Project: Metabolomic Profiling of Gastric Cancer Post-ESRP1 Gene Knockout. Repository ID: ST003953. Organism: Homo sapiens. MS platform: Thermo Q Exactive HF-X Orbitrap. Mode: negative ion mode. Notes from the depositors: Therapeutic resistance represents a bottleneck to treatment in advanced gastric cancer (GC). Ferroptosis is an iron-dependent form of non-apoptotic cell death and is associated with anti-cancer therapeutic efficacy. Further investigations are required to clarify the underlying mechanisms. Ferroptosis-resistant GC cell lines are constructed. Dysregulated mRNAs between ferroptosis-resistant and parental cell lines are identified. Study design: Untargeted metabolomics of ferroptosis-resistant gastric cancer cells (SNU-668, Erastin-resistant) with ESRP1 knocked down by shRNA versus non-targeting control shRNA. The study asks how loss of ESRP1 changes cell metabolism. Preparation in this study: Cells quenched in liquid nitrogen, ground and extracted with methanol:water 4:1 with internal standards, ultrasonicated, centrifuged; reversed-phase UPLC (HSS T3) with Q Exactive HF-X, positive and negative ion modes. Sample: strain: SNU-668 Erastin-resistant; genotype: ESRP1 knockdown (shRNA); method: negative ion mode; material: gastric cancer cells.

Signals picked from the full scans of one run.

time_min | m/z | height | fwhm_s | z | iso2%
1.58 | 160.8411 | 4.6e6 | 23 | - | -
1.58 | 94.9240 | 4.2e6 | 2 | - | -
1.58 | 146.9821 | 3.8e6 | 28 | - | -
1.59 | 162.8382 | 4.5e6 | 23 | - | -
1.60 | 89.0234 | 5.6e7 | 20 | 1 | 1
1.60 | 283.0683 | 7.2e6 | 9 | - | -
1.61 | 91.0026 | 3.7e7 | 2 | - | -
1.62 | 96.9590 | 6.3e6 | 2 | - | -
1.62 | 96.9685 | 2.3e7 | 2 | - | -
1.63 | 94.9240 | 4.1e6 | 3 | - | -
1.68 | 169.1023 | 1.3e7 | 9 | - | -
1.69 | 94.9240 | 4.0e6 | 5 | - | -
1.73 | 91.0026 | 3.7e7 | 5 | - | -
1.74 | 164.0710 | 2.7e7 | 9 | 1 | -
1.76 | 232.0588 | 3.9e6 | 8 | 1 | -
1.78 | 112.9846 | 6.1e6 | 12 | - | -
1.79 | 89.0233 | 4.4e7 | 3 | - | -
1.79 | 91.0025 | 3.7e7 | 2 | - | -
1.81 | 91.0026 | 3.6e7 | 1 | - | -
1.82 | 91.0025 | 3.6e7 | 2 | - | -
1.86 | 162.8382 | 6.2e6 | 66 | - | -
1.91 | 89.0234 | 4.3e7 | 1 | - | -
1.91 | 91.0025 | 4.0e7 | 5 | - | -
1.92 | 96.9590 | 6.7e6 | 12 | - | -
1.93 | 89.0233 | 4.5e7 | 3 | - | -
1.94 | 96.9685 | 2.1e7 | 15 | - | -
1.94 | 89.0234 | 4.4e7 | 1 | - | -
1.94 | 78.9579 | 4.8e6 | 12 | - | -
1.95 | 91.0025 | 3.8e7 | 2 | - | -
1.99 | 89.0233 | 4.7e7 | 4 | - | -
1.99 | 91.0025 | 3.7e7 | 2 | - | -
2.01 | 91.0025 | 3.7e7 | 2 | - | -
2.03 | 96.9685 | 2.0e7 | 3 | - | -
2.04 | 78.9579 | 4.4e6 | 3 | - | -
2.05 | 89.0233 | 4.9e7 | 5 | - | -
2.06 | 91.0025 | 3.8e7 | 3 | - | -
2.08 | 199.8044 | 9.5e6 | 79 | - | -
2.08 | 96.9590 | 6.3e6 | 1 | - | -
2.08 | 197.8074 | 2.0e7 | 80 | - | -
2.08 | 195.8103 | 1.5e7 | 80 | - | -
